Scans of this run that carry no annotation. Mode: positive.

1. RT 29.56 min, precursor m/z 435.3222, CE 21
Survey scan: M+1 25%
major (over 50%): 55.4570 / 73.8206 / 90.1299 / 97.2053 / 98.9842 / 110.8278 / 147.2236 / 167.6713 / 312.7276.

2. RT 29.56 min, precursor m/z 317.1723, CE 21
major (over 50%): 102.1277 / 317.1721. moderate (10 to 50%): 126.9150 / 200.9134 / 223.8637 / 238.1707 / 249.2167 / 283.8549 / 299.1611 / 300.9686.

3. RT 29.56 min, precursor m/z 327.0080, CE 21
major (over 50%): 54.4348 / 80.4621 / 82.9368 / 83.6002 / 92.3118 / 119.4532 / 197.5692 / 222.6613 / 278.0938 / 305.4605.

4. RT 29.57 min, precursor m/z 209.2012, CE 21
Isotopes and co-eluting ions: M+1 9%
major (over 50%): 209.2010. moderate (10 to 50%): 203.0851. minor (up to 10%): 58.9663 / 81.8704 / 95.0725.

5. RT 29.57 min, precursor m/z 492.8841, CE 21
major (over 50%): 102.1277. moderate (10 to 50%): 158.9639 / 203.0851 / 492.8835. minor (up to 10%): 92.9358 / 139.8250 / 201.0710 / 230.8840 / 326.2957 / 330.2597.

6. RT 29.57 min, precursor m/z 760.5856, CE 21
major (over 50%): 149.0450 / 203.0861 / 299.0618 / 300.0633 / 301.0604. moderate (10 to 50%): 221.0849 / 359.0284 / 417.0349 / 431.0865 / 505.1052.

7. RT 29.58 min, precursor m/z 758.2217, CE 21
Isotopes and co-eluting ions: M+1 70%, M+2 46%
major (over 50%): 758.2214. moderate (10 to 50%): 299.0616 / 355.0701 / 359.0275 / 415.0355 / 429.0883. minor (up to 10%): 149.0450 / 239.0950 / 281.0504 / 503.1057.

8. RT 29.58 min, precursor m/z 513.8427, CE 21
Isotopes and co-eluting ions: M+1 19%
major (over 50%): 60.8216 / 72.8438 / 98.0353 / 101.9140 / 117.5536 / 155.3831 / 160.9853 / 184.4071 / 225.4409.

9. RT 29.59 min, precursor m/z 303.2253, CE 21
major (over 50%): 102.1278 / 203.0853. moderate (10 to 50%): 50.0382 / 63.0114 / 64.8907 / 156.1217.

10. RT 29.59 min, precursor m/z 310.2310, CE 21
major (over 50%): 310.2307. moderate (10 to 50%): 50.0194 / 76.0025 / 100.8702 / 102.8912 / 125.1074 / 207.1858.

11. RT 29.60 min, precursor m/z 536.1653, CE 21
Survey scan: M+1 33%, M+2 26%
major (over 50%): 203.0852 / 536.1670. moderate (10 to 50%): 61.9014 / 65.0220 / 197.8027 / 339.7332.

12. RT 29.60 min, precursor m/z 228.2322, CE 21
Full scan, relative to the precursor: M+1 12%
major (over 50%): 228.2320. minor (up to 10%): 72.1007 / 80.9089 / 84.0714 / 149.1274 / 175.1588.

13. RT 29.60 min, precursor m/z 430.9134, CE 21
major (over 50%): 98.9841 / 158.9642. moderate (10 to 50%): 95.0082 / 148.0369 / 250.0603 / 303.3109 / 320.9195 / 338.0819 / 344.9322 / 383.7970.

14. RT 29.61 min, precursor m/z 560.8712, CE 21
major (over 50%): 74.2048 / 88.2803 / 97.8563 / 100.3755 / 158.9643 / 196.4314 / 221.3630 / 504.6817.

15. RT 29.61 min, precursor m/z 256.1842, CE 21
major (over 50%): 256.1842. moderate (10 to 50%): 194.0093. minor (up to 10%): 75.0135 / 94.0097 / 170.0354 / 195.2360 / 225.9089 / 242.0201.

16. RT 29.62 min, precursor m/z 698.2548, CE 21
major (over 50%): 698.2546. moderate (10 to 50%): 220.1716 / 221.0840 / 239.0950 / 295.1036 / 369.1212 / 401.0705 / 451.0940 / 494.7726 / 673.3984.

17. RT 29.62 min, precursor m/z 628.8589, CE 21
major (over 50%): 121.0411 / 134.8812 / 294.8733 / 326.3000 / 366.8114 / 390.2376.

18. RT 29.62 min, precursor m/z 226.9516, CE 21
major (over 50%): 90.9768 / 93.8809 / 102.1279. moderate (10 to 50%): 110.0974 / 132.0224.

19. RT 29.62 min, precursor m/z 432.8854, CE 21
major (over 50%): 203.0856. moderate (10 to 50%): 50.0377 / 98.9842 / 142.1073 / 167.0417 / 335.2997 / 360.0569 / 432.8842.

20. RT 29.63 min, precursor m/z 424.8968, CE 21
major (over 50%): 158.9641 / 203.0851. moderate (10 to 50%): 91.0579 / 98.9435 / 125.9059 / 380.9388 / 424.8962.

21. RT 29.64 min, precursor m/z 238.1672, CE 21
major (over 50%): 238.1672. moderate (10 to 50%): 131.0855 / 132.0889. minor (up to 10%): 57.9081 / 92.0657 / 105.1343 / 189.2040 / 197.8469 / 202.1477.

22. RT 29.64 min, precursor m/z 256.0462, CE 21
major (over 50%): 194.0090 / 256.0457. minor (up to 10%): 78.8805 / 79.9967 / 90.0966 / 111.9309.

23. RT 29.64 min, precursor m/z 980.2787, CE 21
major (over 50%): 980.2761. moderate (10 to 50%): 175.9713 / 245.0721 / 253.9001 / 295.8230 / 561.8939.

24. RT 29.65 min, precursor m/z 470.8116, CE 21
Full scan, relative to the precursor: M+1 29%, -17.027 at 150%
major (over 50%): 203.0857. moderate (10 to 50%): 101.0998 / 305.6754 / 355.7277 / 461.9390.

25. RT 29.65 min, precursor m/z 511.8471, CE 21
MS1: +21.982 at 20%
major (over 50%): 75.9837 / 99.8781 / 128.1463 / 128.9743 / 252.1790 / 252.2397 / 499.2328.

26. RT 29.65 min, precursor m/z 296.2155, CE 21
major (over 50%): 296.2154. moderate (10 to 50%): 90.9767 / 125.1073 / 207.1856. minor (up to 10%): 54.0383 / 73.9540 / 170.8907 / 185.0636 / 190.1516 / 216.7500.

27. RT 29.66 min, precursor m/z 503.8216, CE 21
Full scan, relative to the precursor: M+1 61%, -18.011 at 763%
major (over 50%): 94.8743 / 126.9347 / 197.1467 / 299.0628.

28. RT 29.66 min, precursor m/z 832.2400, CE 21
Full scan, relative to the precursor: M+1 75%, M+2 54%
major (over 50%): 355.0701 / 832.2413. moderate (10 to 50%): 203.0856 / 221.0850 / 281.0507 / 299.0619. minor (up to 10%): 239.0951 / 359.0285 / 415.0378 / 565.9070.

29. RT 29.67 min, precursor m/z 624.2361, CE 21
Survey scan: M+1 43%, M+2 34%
major (over 50%): 624.2347. moderate (10 to 50%): 91.8974 / 196.0080 / 221.0854 / 239.0954 / 281.0711 / 295.1031 / 313.8871 / 343.2045 / 497.8587.

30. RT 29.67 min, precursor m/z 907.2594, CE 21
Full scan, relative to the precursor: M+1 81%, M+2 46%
major (over 50%): 313.0909 / 380.1906 / 429.0933 / 583.4775 / 601.9590.

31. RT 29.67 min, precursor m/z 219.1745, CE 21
major (over 50%): 219.1744. minor (up to 10%): 54.9228 / 58.9582 / 59.9730 / 107.9761 / 132.1550 / 152.0227 / 158.0936 / 163.9857 / 185.8376.

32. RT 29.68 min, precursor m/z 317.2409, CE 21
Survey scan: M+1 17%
major (over 50%): 102.1276. moderate (10 to 50%): 58.6167 / 89.4662 / 102.7910 / 123.5816 / 126.6785 / 134.3585.

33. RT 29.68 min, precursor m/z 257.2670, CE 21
major (over 50%): 257.2669. moderate (10 to 50%): 202.0780 / 203.0852. minor (up to 10%): 183.9955.

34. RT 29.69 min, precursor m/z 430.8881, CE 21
major (over 50%): 202.0776. moderate (10 to 50%): 98.9843 / 158.9642 / 163.9669 / 203.0853 / 238.1339 / 272.9860 / 430.8868.

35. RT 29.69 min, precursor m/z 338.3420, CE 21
major (over 50%): 202.0777 / 338.3414. moderate (10 to 50%): 54.0771 / 80.0082 / 144.9175 / 204.8635 / 294.8989 / 306.2982.

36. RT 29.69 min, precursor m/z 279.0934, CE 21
major (over 50%): 149.0233 / 279.0930. moderate (10 to 50%): 167.0337 / 202.0783 / 222.1798 / 251.0696. minor (up to 10%): 149.0770 / 253.9925.

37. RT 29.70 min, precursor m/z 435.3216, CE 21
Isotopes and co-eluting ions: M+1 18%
major (over 50%): 202.0780. moderate (10 to 50%): 71.9028 / 74.8782 / 137.8181 / 191.0172 / 203.0857 / 258.1051.

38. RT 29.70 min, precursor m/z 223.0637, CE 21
major (over 50%): 202.0777 / 223.0629. moderate (10 to 50%): 119.8582 / 149.0234.

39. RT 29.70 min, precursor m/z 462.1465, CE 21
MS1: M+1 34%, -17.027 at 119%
major (over 50%): 202.0776. moderate (10 to 50%): 50.9137 / 189.9685 / 203.0830 / 222.8545 / 308.9319 / 393.4478 / 445.1186.

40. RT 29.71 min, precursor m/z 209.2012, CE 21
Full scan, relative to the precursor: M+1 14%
major (over 50%): 209.2011. moderate (10 to 50%): 202.0776. minor (up to 10%): 77.9967 / 79.9283 / 146.0328 / 149.0232 / 172.0443 / 203.0839.

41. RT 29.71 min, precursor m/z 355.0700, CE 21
major (over 50%): 355.0699. moderate (10 to 50%): 73.0468 / 202.0776 / 285.0097. minor (up to 10%): 152.0525 / 169.0460 / 203.0856 / 217.0968 / 253.0060.

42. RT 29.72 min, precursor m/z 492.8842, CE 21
major (over 50%): 102.1277 / 202.0774. moderate (10 to 50%): 140.9119 / 158.9641 / 191.1524 / 329.2504 / 446.3245 / 492.8835. minor (up to 10%): 285.8300 / 337.0098.

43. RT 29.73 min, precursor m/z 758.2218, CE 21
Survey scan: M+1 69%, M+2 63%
major (over 50%): 758.2217. moderate (10 to 50%): 299.0620 / 355.0710 / 359.0290 / 415.0367 / 429.0893 / 503.1060. minor (up to 10%): 221.0844 / 239.0950 / 281.0514.

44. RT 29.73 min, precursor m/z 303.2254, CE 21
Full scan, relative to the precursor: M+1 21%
major (over 50%): 102.1277. moderate (10 to 50%): 58.0760 / 175.0921 / 176.8522.

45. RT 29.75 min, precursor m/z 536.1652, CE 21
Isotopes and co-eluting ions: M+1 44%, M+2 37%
major (over 50%): 536.1652. moderate (10 to 50%): 71.9372 / 127.8273 / 147.1628 / 182.9066 / 185.0596 / 203.0712 / 281.0523 / 281.8611 / 299.0630.

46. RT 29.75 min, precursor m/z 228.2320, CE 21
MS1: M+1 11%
major (over 50%): 228.2321. minor (up to 10%): 96.0832 / 190.8327 / 217.8591 / 219.9616.

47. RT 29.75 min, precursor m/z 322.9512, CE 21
major (over 50%): 76.9560 / 87.1060 / 116.9105 / 154.9006 / 173.0389 / 196.9244 / 264.2850 / 313.2072.

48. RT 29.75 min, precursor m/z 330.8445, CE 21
major (over 50%): 72.0883 / 171.0556 / 177.9319 / 210.0262 / 289.2268.

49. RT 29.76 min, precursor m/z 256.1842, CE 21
major (over 50%): 256.1842. moderate (10 to 50%): 194.0092. minor (up to 10%): 125.0795 / 170.1575.

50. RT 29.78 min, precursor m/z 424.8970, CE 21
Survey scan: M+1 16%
major (over 50%): 158.9641 / 203.0854. moderate (10 to 50%): 82.0138 / 148.8944 / 188.0160 / 424.8966.

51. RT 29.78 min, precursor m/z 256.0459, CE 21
major (over 50%): 194.0094 / 256.0459. minor (up to 10%): 169.1455.

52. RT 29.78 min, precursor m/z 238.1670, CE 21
major (over 50%): 238.1668. moderate (10 to 50%): 131.0855 / 132.0888 / 203.0856. minor (up to 10%): 73.9983.

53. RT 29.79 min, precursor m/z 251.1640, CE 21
major (over 50%): 203.0857 / 251.1630. moderate (10 to 50%): 81.8792 / 98.9841 / 201.1362 / 223.0753.

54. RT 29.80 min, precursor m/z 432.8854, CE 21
major (over 50%): 203.0849. moderate (10 to 50%): 68.1017 / 78.1139 / 98.9842 / 115.8904 / 126.8415 / 210.9502 / 432.8847.

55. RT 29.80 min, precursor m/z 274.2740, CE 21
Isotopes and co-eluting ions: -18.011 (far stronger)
major (over 50%): 274.2737. moderate (10 to 50%): 52.5142 / 60.4409 / 67.7466 / 124.4860 / 128.8217 / 138.2782 / 231.8344 / 233.7369 / 252.4874.

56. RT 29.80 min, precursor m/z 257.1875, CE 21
major (over 50%): 257.1877. minor (up to 10%): 115.8424 / 203.0078.

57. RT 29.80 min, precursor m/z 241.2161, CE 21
major (over 50%): 203.0863 / 241.2164. moderate (10 to 50%): 195.1181.

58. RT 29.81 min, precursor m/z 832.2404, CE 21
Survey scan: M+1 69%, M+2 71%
major (over 50%): 832.2393. moderate (10 to 50%): 203.0851 / 299.0614 / 355.0701. minor (up to 10%): 221.0847 / 225.0435 / 239.0945 / 285.0095 / 429.0883 / 503.1053.

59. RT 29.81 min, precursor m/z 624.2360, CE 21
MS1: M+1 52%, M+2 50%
major (over 50%): 295.1023 / 624.2352. moderate (10 to 50%): 74.8740 / 169.1219 / 193.2063 / 274.2660 / 369.1223 / 447.3645 / 478.9165 / 598.2583.

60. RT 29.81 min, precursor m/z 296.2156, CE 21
major (over 50%): 296.2154. moderate (10 to 50%): 90.9767 / 125.1075 / 207.1856. minor (up to 10%): 71.0517 / 215.0618 / 229.1499.

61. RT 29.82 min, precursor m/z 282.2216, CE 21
major (over 50%): 203.0850 / 282.2224. moderate (10 to 50%): 71.9866 / 90.9768 / 200.0044 / 268.2130.

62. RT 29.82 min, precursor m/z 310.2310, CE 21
major (over 50%): 310.2312. moderate (10 to 50%): 125.1071 / 196.2038 / 197.1685 / 207.1856 / 210.8914 / 256.0850.

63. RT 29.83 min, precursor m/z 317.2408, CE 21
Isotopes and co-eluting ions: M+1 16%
major (over 50%): 102.1276 / 203.0850. moderate (10 to 50%): 61.9413 / 75.9016 / 116.0366.

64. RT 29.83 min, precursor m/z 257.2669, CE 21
major (over 50%): 257.2674. minor (up to 10%): 72.0670 / 173.9580.

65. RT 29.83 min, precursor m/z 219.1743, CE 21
major (over 50%): 219.1743. minor (up to 10%): 69.9503 / 211.1406.

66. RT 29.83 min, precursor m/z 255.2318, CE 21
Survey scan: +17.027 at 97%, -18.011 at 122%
major (over 50%): 194.0095 / 255.2316. moderate (10 to 50%): 84.1078 / 94.9473 / 186.9354 / 207.7893 / 210.1853 / 210.7813.

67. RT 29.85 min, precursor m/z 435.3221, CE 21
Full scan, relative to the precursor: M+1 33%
major (over 50%): 54.9263 / 68.9558 / 78.8859 / 81.0188 / 98.9844 / 106.9328 / 432.8314.

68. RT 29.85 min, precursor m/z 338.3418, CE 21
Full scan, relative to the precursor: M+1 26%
major (over 50%): 338.3414. moderate (10 to 50%): 60.1871 / 209.5772. minor (up to 10%): 65.3440 / 70.9140 / 197.3576 / 208.3356 / 250.6527.

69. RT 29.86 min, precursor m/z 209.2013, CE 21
major (over 50%): 209.2012. minor (up to 10%): 149.1315 / 171.1816.

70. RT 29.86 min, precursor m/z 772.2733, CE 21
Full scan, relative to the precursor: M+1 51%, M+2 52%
major (over 50%): 221.0848 / 275.9254 / 751.2245 / 772.2748. moderate (10 to 50%): 517.9955 / 676.6736.

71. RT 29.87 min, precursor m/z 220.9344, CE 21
major (over 50%): 90.9768 / 203.0854. moderate (10 to 50%): 161.0970 / 188.1180.

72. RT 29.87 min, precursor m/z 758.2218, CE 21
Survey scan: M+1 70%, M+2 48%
major (over 50%): 758.2213. moderate (10 to 50%): 203.0851 / 299.0615 / 355.0700 / 359.0286 / 415.0355 / 429.0882 / 503.1070. minor (up to 10%): 221.0842 / 281.0510.

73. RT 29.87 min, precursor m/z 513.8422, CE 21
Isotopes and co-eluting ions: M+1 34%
major (over 50%): 101.0673 / 117.1361 / 201.0888 / 210.9413 / 235.7732.

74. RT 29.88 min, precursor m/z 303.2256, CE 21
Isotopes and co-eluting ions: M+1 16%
major (over 50%): 203.0854. moderate (10 to 50%): 75.9114 / 84.9508 / 102.1278 / 238.2170.

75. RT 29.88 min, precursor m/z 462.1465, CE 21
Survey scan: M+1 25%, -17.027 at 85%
major (over 50%): 51.1528 / 56.3391 / 56.6531 / 67.1667 / 84.1963 / 103.7771 / 107.1759 / 159.5549 / 196.8988 / 237.1154.

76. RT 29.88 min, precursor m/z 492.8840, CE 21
major (over 50%): 102.1277. moderate (10 to 50%): 158.9640. minor (up to 10%): 55.0341 / 101.0528 / 142.8118 / 170.9558 / 202.2481 / 209.0792 / 213.1419 / 239.7281.

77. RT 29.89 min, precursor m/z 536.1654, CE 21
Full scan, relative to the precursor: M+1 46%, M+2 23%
major (over 50%): 281.0508 / 299.0615 / 536.1666. moderate (10 to 50%): 415.0355 / 503.1077 / 520.6837.

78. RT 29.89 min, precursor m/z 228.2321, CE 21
major (over 50%): 228.2321. moderate (10 to 50%): 202.0776. minor (up to 10%): 71.0758 / 108.9210 / 117.9232 / 121.0405 / 133.0707 / 199.9448 / 203.0854.

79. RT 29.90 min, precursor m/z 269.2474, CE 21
major (over 50%): 202.0779. moderate (10 to 50%): 115.0082 / 259.0410 / 269.2477.

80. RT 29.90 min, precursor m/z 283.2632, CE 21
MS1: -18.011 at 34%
major (over 50%): 202.0778 / 283.2627. moderate (10 to 50%): 110.9766 / 203.0832 / 207.8650 / 223.0768 / 237.2894.

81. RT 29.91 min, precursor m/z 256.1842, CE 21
major (over 50%): 256.1842. moderate (10 to 50%): 194.0092 / 202.0773. minor (up to 10%): 114.0166 / 175.0389 / 184.1993 / 203.0853.

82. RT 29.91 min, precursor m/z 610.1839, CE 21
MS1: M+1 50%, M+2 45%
major (over 50%): 202.0776 / 355.0701 / 610.1821. moderate (10 to 50%): 203.0822 / 221.0845 / 281.0504 / 285.0088 / 299.0617 / 356.0716. minor (up to 10%): 179.9972.

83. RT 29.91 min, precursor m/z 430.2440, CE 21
major (over 50%): 202.0779. moderate (10 to 50%): 65.0717 / 66.0552 / 96.9526 / 98.9841 / 158.9645 / 208.9535 / 289.1633 / 387.8857 / 430.2453.

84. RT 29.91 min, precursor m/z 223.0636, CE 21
major (over 50%): 202.0781 / 223.0636. moderate (10 to 50%): 113.9899 / 149.0234 / 195.0811 / 203.0844 / 207.0323.

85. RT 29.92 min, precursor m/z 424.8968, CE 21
major (over 50%): 158.9641 / 202.0778 / 424.8957. moderate (10 to 50%): 53.0653 / 110.9616 / 146.8672 / 186.9267 / 288.9210.

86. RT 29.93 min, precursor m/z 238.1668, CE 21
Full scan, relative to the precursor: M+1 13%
major (over 50%): 238.1672. moderate (10 to 50%): 131.0857 / 132.0888 / 202.0780. minor (up to 10%): 182.0820 / 197.9835 / 219.2374.

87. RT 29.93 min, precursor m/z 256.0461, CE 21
major (over 50%): 194.0095 / 202.0778 / 256.0463. minor (up to 10%): 64.9473 / 81.0779 / 91.0116 / 141.1299 / 187.9847 / 203.0845.

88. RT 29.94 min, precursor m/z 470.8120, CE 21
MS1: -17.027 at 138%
major (over 50%): 50.8959 / 127.0889 / 158.0641 / 173.8099 / 190.9548 / 209.7889 / 307.2537 / 376.8528 / 434.2454 / 460.0019.

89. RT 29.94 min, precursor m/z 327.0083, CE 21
major (over 50%): 73.9174 / 98.9841 / 173.9676.

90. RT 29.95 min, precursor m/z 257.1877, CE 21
major (over 50%): 257.1874. moderate (10 to 50%): 202.0899. minor (up to 10%): 77.0905 / 248.3107.

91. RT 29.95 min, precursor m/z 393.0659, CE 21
major (over 50%): 149.0234. moderate (10 to 50%): 87.0835 / 113.1305 / 139.0481 / 140.8188 / 213.0834 / 248.9157 / 280.1626 / 309.2089 / 393.0648.

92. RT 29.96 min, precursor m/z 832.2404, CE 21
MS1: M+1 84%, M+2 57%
major (over 50%): 355.0697 / 832.2394. moderate (10 to 50%): 203.0860 / 221.0846 / 281.0511 / 299.0621. minor (up to 10%): 149.0450 / 359.0276 / 415.0358 / 429.0888.

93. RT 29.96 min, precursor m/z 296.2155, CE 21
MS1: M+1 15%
major (over 50%): 296.2150. moderate (10 to 50%): 90.9767 / 125.1074 / 202.0898 / 207.1855. minor (up to 10%): 53.0623 / 144.1527 / 202.9086 / 215.1927 / 265.2523.

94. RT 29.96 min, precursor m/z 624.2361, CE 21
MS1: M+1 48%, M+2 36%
major (over 50%): 203.0858. moderate (10 to 50%): 105.8576 / 221.0839 / 225.0431 / 239.0956 / 263.9569 / 295.1039 / 459.8107 / 567.7745 / 624.2369.

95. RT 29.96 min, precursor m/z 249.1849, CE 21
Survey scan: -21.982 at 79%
major (over 50%): 249.1845. moderate (10 to 50%): 65.8461 / 78.0895 / 84.6079 / 88.5293 / 93.2206 / 119.2017 / 154.4080.

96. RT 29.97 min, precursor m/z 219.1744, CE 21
major (over 50%): 219.1741. minor (up to 10%): 150.8251.

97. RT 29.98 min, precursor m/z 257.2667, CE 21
major (over 50%): 203.0851 / 257.2670. minor (up to 10%): 51.9997 / 52.8933 / 93.9727 / 127.8705 / 192.1927 / 198.0898 / 254.1604.

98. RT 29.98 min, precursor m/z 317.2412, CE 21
major (over 50%): 102.1278. moderate (10 to 50%): 58.9541 / 73.1019 / 91.1133 / 208.8750 / 235.9691 / 266.0944.

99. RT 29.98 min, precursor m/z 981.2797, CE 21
major (over 50%): 981.2771. moderate (10 to 50%): 257.1911 / 592.2045 / 848.5065.

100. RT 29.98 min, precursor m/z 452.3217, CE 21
major (over 50%): 203.0861. moderate (10 to 50%): 94.1316 / 196.9428 / 452.3213.

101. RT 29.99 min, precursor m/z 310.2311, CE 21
major (over 50%): 207.1854 / 310.2313. moderate (10 to 50%): 67.8934 / 75.9829 / 167.1829 / 187.1834.

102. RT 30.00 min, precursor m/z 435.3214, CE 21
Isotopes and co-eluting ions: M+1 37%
major (over 50%): 65.0149 / 373.3247 / 389.9048 / 427.9071.

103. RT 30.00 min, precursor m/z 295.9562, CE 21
major (over 50%): 203.0850 / 207.1857. moderate (10 to 50%): 90.9767 / 116.1218 / 125.1075 / 217.1843 / 226.1283 / 278.0355.

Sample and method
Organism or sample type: Homo sapiens; human cytomegalovirus
MS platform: Thermo Orbitrap Exploris 240
Sample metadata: method: positive mode, reversed phase C18; time: 72 hours post infection; material: cultured primary fibroblast cells; strain: primary human foreskin fibroblasts (HFF); treatment: HCMV infection with vehicle (water); dna synthesis inhibtor: H20 Time
Dataset: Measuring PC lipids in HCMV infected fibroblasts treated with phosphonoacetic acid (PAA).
